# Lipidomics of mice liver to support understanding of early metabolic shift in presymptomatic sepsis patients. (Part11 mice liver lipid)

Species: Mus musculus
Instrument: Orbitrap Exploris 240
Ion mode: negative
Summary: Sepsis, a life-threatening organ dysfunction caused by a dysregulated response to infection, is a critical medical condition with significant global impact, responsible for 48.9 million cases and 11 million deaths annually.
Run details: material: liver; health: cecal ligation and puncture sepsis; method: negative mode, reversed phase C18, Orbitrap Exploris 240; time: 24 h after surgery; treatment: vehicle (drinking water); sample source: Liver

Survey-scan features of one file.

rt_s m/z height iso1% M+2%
85 203.074 2.0e5 - -
85 620.094 2.0e5 - -
85 696.304 1.9e5 - -
85 201.071 1.5e5 - -
85 669.114 1.4e5 48 -
85 544.039 1.4e5 - -
85 561.040 1.4e5 - -
85 591.137 1.4e5 - -
85 604.043 1.3e5 - -
85 649.988 1.2e5 - -
85 734.047 1.2e5 - -
85 572.384 1.1e5 - -
85 592.100 1.0e5 - -
85 632.000 1.0e5 - -
85 507.121 9.9e4 - -
85 629.002 7.8e4 - -
85 278.908 7.4e4 - -
85 410.899 7.3e4 - -
85 608.987 4.2e5 41 54
85 590.065 2.2e5 53 -
85 623.954 2.1e5 29 55
85 225.025 1.8e5 - -
85 733.046 1.2e5 - -
85 637.001 1.2e5 - -
85 688.039 1.1e5 - -
85 249.978 1.1e5 - -
85 674.026 1.0e5 - -
85 663.998 8.8e4 - -
86 621.957 1.4e5 - -
86 583.985 1.3e5 - -
86 232.915 7.8e4 - -
88 485.338 2.7e5 23 -
89 678.978 1.9e5 30 -
89 608.252 1.8e5 29 -
89 546.281 1.5e5 31 -
89 524.299 1.2e5 35 -
89 676.239 7.7e4 22 -
90 426.103 3.0e5 22 65
90 462.080 1.7e5 20 80
90 417.207 1.3e5 - -
90 563.033 2.6e5 42 22
90 637.052 1.6e5 49 33
91 549.071 7.4e4 - -
93 205.840 1.8e5 - -
93 609.037 1.1e5 40 -
93 230.766 7.4e4 - -
95 554.346 2.2e5 27 -
95 232.764 1.2e5 - -
96 436.283 7.7e4 - -
98 219.175 1.7e5 20 -
98 255.822 1.1e5 - -
100 683.057 2.0e5 51 33
100 466.294 1.5e5 26 -
100 567.088 1.1e5 52 35
102 637.052 9.9e4 50 35
107 215.868 1.3e5 - -
107 257.819 9.5e4 - -
107 445.079 1.5e5 32 -
107 491.998 1.1e5 - -
107 481.969 8.2e4 - -
108 207.837 1.9e5 - -
108 217.866 8.7e4 - -
108 209.834 7.7e4 - -
109 234.761 8.3e4 - -
109 563.069 8.2e4 - -
109 607.077 7.9e4 44 -
112 637.052 1.8e5 39 -
113 271.007 1.4e5 - -
113 896.263 1.2e5 41 -
113 313.054 8.9e4 - -
113 502.137 8.9e4 - -
113 211.949 8.4e4 - -
113 756.278 8.4e4 - -
113 246.965 7.4e4 - -
113 342.051 7.3e4 - -
114 766.307 3.3e5 33 -
114 558.333 2.7e5 18 30
114 508.340 2.3e5 38 -
114 620.324 1.9e5 29 -
114 704.337 1.8e5 42 -
114 834.294 1.3e5 39 -
114 1091.724 1.3e5 61 -
114 626.320 1.2e5 - -
114 208.977 9.9e4 - -
114 585.352 9.0e4 - -
114 716.292 9.0e4 - -
114 465.246 8.7e4 35 -
114 682.342 8.1e4 - -
114 261.892 8.1e4 - -
114 652.323 8.0e4 - -
114 782.277 7.6e4 - -
115 494.245 2.3e5 - -
115 684.331 1.1e5 45 -
115 274.960 1.0e5 - -
115 828.277 1.0e5 45 -
115 221.842 2.5e5 - -
116 219.845 3.4e5 - -
118 594.377 2.3e5 - -
119 683.005 3.7e5 50 71
119 668.033 2.6e5 40 -
119 664.082 2.3e5 - -
119 699.971 1.7e5 - -
119 635.060 1.5e5 - -
119 1160.165 5.0e5 - -
119 719.091 4.5e5 47 38
119 203.074 3.9e5 - -
119 624.109 3.5e5 - -
119 667.116 3.3e5 49 42
119 697.974 2.8e5 - -
119 693.034 2.6e5 38 72
119 746.242 2.1e5 - -
119 695.977 2.0e5 59 -
119 707.018 1.7e5 - -
119 658.004 1.6e5 - -
119 625.030 9.7e4 - -
119 226.966 8.9e4 - -
119 809.065 7.6e4 - -
120 297.047 4.7e5 - -
120 224.027 4.6e5 - -
120 201.071 3.5e5 - -
120 561.132 2.3e5 - -
120 607.137 2.2e5 - -
120 694.221 2.2e5 - -
120 596.278 2.1e5 - -
120 694.112 2.0e5 - -
120 743.134 1.9e5 - -
120 681.023 1.8e5 - -
120 665.155 1.8e5 - -
120 706.018 1.7e5 - -
120 616.284 1.7e5 - -
120 724.007 1.7e5 - -
120 693.134 1.7e5 - -
120 679.024 1.4e5 - -
120 227.494 1.3e5 - -
120 678.025 1.3e5 - -
120 690.115 1.3e5 - -
120 578.276 1.2e5 - -
120 703.021 1.1e5 - -
120 705.018 1.1e5 - -
121 678.254 3.6e5 - -
121 730.039 2.9e5 48 -
121 225.025 2.8e5 - -
121 709.019 2.4e5 49 63
121 708.020 1.6e5 - -
121 538.268 1.4e5 - -
121 678.062 1.2e5 - -
121 649.089 8.9e4 - -
121 489.207 3.3e5 - -
121 539.189 2.5e5 - -
121 889.369 2.2e5 77 43
121 456.160 1.9e5 - -
121 283.243 1.5e5 - -
121 446.132 1.3e5 - -
121 461.212 1.2e5 - -
122 445.239 3.4e5 - -
122 457.191 1.8e5 - -
122 488.074 1.7e5 - -
122 490.071 1.5e5 - -
123 454.134 4.1e5 - -
123 456.131 2.4e5 - -
123 464.163 1.4e5 - -
123 417.243 1.2e5 - -
123 477.140 7.8e4 - -
125 506.325 1.1e5 - -
125 205.840 1.4e5 - -
125 234.761 8.2e4 - -
125 255.822 8.1e4 - -
126 207.837 1.6e5 - -
126 577.084 1.3e5 39 38
127 517.241 2.4e5 22 -
127 489.246 2.1e5 - -
127 494.105 1.9e5 34 -
127 513.118 1.1e5 - -
127 537.268 7.9e4 - -
128 477.141 1.7e5 27 -
128 503.155 1.2e5 - -
128 452.139 9.9e4 - -
129 371.066 2.3e5 25 16
129 320.886 1.9e5 - -
129 595.101 1.6e5 - -
129 486.192 1.2e5 37 -
129 596.102 1.2e5 53 -
129 299.026 1.2e5 - -
129 456.862 1.0e5 - -
129 290.934 7.4e4 - -
129 311.169 4.9e5 19 -
129 325.184 4.7e5 19 -
129 513.226 3.1e5 25 -
129 474.192 3.0e5 26 -
129 429.195 3.0e5 - -
129 297.153 2.8e5 17 -
129 803.397 2.5e5 61 70
129 339.200 2.4e5 22 -
129 683.504 2.3e5 35 -
129 507.121 2.3e5 38 34
129 277.184 2.2e5 - -
129 575.197 2.1e5 21 -
129 752.510 1.9e5 - -
129 291.200 1.8e5 - -
129 801.400 1.8e5 74 -
